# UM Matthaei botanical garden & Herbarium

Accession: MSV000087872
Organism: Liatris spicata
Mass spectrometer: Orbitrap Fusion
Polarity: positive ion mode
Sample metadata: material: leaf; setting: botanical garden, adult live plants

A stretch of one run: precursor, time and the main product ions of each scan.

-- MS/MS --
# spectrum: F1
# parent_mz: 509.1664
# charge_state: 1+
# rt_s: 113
mass | Rel. Int.
:--- | :---
50.897 | 3
114.851 | 4
167.091 | 4
215.861 | 4
331.981 | 4
347.112 | 13
420.700 | 6
509.165 | 100

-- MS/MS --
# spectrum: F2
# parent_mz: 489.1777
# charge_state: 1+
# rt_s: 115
mass | Rel. Int.
:--- | :---
136.062 | 69
222.080 | 43
268.104 | 100

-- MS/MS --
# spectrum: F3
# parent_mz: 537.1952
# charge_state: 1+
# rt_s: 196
mass | Rel. Int.
:--- | :---
82.922 | 7
146.143 | 4
175.079 | 5
205.048 | 12
299.064 | 9
300.063 | 5
381.760 | 5
420.777 | 6
479.948 | 5
537.194 | 100

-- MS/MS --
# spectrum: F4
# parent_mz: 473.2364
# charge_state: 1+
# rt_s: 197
mass | Rel. Int.
:--- | :---
179.034 | 52
293.173 | 2
341.087 | 10
473.237 | 100

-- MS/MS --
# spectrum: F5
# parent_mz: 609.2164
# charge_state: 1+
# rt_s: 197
mass | Rel. Int.
:--- | :---
154.125 | 3
250.081 | 8
270.944 | 5
365.119 | 4
399.136 | 4
429.147 | 3
447.162 | 11
550.973 | 4
588.862 | 3
609.216 | 100

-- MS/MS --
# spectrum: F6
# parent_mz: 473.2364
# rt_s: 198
mass | Rel. Int.
:--- | :---
73.029 | 3
179.034 | 71
341.087 | 20
473.237 | 100

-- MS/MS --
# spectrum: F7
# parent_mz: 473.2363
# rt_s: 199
mass | Rel. Int.
:--- | :---
73.029 | 3
179.034 | 55
341.087 | 14
473.237 | 100

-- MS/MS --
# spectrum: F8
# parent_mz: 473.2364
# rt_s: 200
mass | Rel. Int.
:--- | :---
73.029 | 3
179.034 | 82
341.087 | 17
473.237 | 100

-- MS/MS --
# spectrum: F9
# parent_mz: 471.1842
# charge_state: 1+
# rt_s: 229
mass | Rel. Int.
:--- | :---
134.171 | 1
163.074 | 2
201.037 | 2
203.053 | 5
234.087 | 5
235.095 | 2
259.079 | 4
275.162 | 3
291.157 | 3
293.173 | 13
425.149 | 4
441.172 | 5
453.211 | 18
471.180 | 100

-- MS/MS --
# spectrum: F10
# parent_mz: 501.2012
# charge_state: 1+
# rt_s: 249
mass | Rel. Int.
:--- | :---
158.997 | 4
205.002 | 5
219.018 | 9
237.028 | 9
265.023 | 6
335.153 | 10
353.164 | 13
455.195 | 29
473.206 | 100
501.200 | 79

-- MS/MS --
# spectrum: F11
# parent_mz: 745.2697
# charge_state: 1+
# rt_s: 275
mass | Rel. Int.
:--- | :---
137.060 | 36
167.071 | 8
181.050 | 6
235.097 | 4
357.133 | 26
387.144 | 100

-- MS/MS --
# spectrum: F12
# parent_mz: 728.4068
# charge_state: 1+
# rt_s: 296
mass | Rel. Int.
:--- | :---
109.065 | 4
139.112 | 5
191.144 | 7
193.123 | 6
219.138 | 37
259.154 | 38
267.159 | 51
293.175 | 27
367.227 | 17
385.237 | 23
403.248 | 11
433.259 | 5
441.263 | 4
451.268 | 14
459.274 | 98
477.285 | 100
495.296 | 23

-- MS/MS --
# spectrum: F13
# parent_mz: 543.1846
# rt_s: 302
mass | Rel. Int.
:--- | :---
137.060 | 1
251.284 | 1
363.246 | 2
381.131 | 4
428.193 | 1
429.199 | 4
441.475 | 1
472.184 | 1
473.191 | 10
499.239 | 3
520.479 | 1
543.178 | 100

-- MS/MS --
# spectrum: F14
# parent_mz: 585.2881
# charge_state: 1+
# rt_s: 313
mass | Rel. Int.
:--- | :---
151.039 | 1
185.042 | 3
261.181 | 2
263.197 | 3
279.192 | 2
283.078 | 2
285.095 | 2
329.084 | 1
345.079 | 31
347.095 | 25
423.234 | 2
523.287 | 3
567.276 | 1
585.286 | 100

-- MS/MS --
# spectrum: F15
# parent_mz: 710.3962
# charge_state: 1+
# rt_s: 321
mass | Rel. Int.
:--- | :---
81.034 | 5
175.112 | 4
193.122 | 29
211.133 | 20
267.159 | 100
285.169 | 23
367.226 | 9
385.237 | 11
433.258 | 9
459.274 | 52
477.285 | 37

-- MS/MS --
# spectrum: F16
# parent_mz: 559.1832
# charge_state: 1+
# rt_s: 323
mass | Rel. Int.
:--- | :---
174.968 | 4
275.110 | 6
293.120 | 100
311.131 | 37
335.131 | 6
353.141 | 12
455.172 | 5
473.183 | 11

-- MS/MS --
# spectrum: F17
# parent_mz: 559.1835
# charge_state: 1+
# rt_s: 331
mass | Rel. Int.
:--- | :---
234.070 | 8
235.073 | 8
275.109 | 21
283.100 | 5
293.120 | 96
311.130 | 100
473.184 | 16
515.192 | 8

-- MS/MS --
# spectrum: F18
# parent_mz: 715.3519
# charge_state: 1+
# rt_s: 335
mass | Rel. Int.
:--- | :---
137.060 | 2
154.074 | 1
155.089 | 2
346.324 | 2
469.204 | 11
487.217 | 11
564.560 | 2
671.323 | 3
697.337 | 3
715.350 | 100

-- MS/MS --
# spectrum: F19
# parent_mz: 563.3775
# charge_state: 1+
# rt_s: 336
mass | Rel. Int.
:--- | :---
131.107 | 5
167.070 | 5
177.088 | 100
193.120 | 11
207.099 | 87
223.130 | 54
253.141 | 81
283.151 | 24
315.087 | 18
329.193 | 16
369.227 | 4

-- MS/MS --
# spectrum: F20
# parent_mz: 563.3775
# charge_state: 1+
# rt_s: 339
mass | Rel. Int.
:--- | :---
131.106 | 4
177.088 | 86
193.120 | 10
207.099 | 100
223.131 | 54
253.141 | 56
283.151 | 23
329.192 | 12
482.516 | 4

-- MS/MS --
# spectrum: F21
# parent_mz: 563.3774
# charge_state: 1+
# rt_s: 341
mass | Rel. Int.
:--- | :---
177.089 | 99
193.120 | 13
207.099 | 100
223.130 | 53
253.141 | 62
283.152 | 20
329.194 | 11
333.657 | 7
333.694 | 9
333.749 | 5
369.227 | 5

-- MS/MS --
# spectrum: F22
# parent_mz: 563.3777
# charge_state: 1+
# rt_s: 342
mass | Rel. Int.
:--- | :---
177.088 | 100
193.120 | 12
207.099 | 91
207.213 | 4
223.130 | 62
253.141 | 67
283.151 | 24
329.194 | 13
333.651 | 8
333.690 | 11
369.221 | 4
418.145 | 4
550.966 | 5

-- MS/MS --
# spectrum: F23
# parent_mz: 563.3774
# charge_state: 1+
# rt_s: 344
mass | Rel. Int.
:--- | :---
177.088 | 100
193.120 | 12
207.099 | 97
223.130 | 55
251.126 | 5
253.141 | 78
283.152 | 24
329.193 | 12
369.226 | 7

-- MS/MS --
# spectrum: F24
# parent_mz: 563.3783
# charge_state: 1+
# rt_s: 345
mass | Rel. Int.
:--- | :---
177.088 | 84
193.120 | 14
207.099 | 100
223.131 | 48
253.141 | 68
283.152 | 24
329.193 | 10
333.677 | 11
369.227 | 6

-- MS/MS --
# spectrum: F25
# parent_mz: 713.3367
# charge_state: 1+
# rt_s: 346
mass | Rel. Int.
:--- | :---
61.970 | 2
75.916 | 2
224.269 | 2
301.703 | 3
467.188 | 11
469.206 | 3
487.216 | 11
561.994 | 3
669.311 | 5
673.828 | 3
713.334 | 100

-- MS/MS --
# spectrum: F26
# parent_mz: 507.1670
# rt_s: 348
mass | Rel. Int.
:--- | :---
289.054 | 4
345.113 | 81
421.220 | 18
463.230 | 46
507.164 | 100

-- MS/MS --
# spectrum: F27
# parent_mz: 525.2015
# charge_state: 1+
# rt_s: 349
mass | Rel. Int.
:--- | :---
219.018 | 4
439.200 | 100
457.209 | 6
481.211 | 49

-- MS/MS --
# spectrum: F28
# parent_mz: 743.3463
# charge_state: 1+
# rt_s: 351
mass | Rel. Int.
:--- | :---
109.033 | 4
136.832 | 4
154.826 | 4
207.244 | 4
452.262 | 4
469.205 | 16
472.743 | 4
483.186 | 4
488.436 | 4
515.211 | 11
570.556 | 4
689.046 | 4
693.313 | 7
711.321 | 10
743.346 | 100

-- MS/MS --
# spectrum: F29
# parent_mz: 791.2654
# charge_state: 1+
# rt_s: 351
mass | Rel. Int.
:--- | :---
173.013 | 14
191.023 | 4
201.007 | 9
219.017 | 9
233.033 | 5
319.157 | 10
337.168 | 18
351.183 | 6
361.170 | 12
379.179 | 21
391.178 | 5
393.195 | 17
439.202 | 28
457.210 | 20
481.211 | 100
499.221 | 30
525.202 | 27
747.400 | 5

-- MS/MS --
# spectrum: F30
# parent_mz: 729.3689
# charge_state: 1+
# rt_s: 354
mass | Rel. Int.
:--- | :---
95.973 | 1
103.993 | 2
109.015 | 1
194.805 | 2
283.062 | 3
283.152 | 4
333.681 | 4
333.716 | 4
469.205 | 14
501.230 | 10
535.137 | 2
670.292 | 2
729.367 | 100
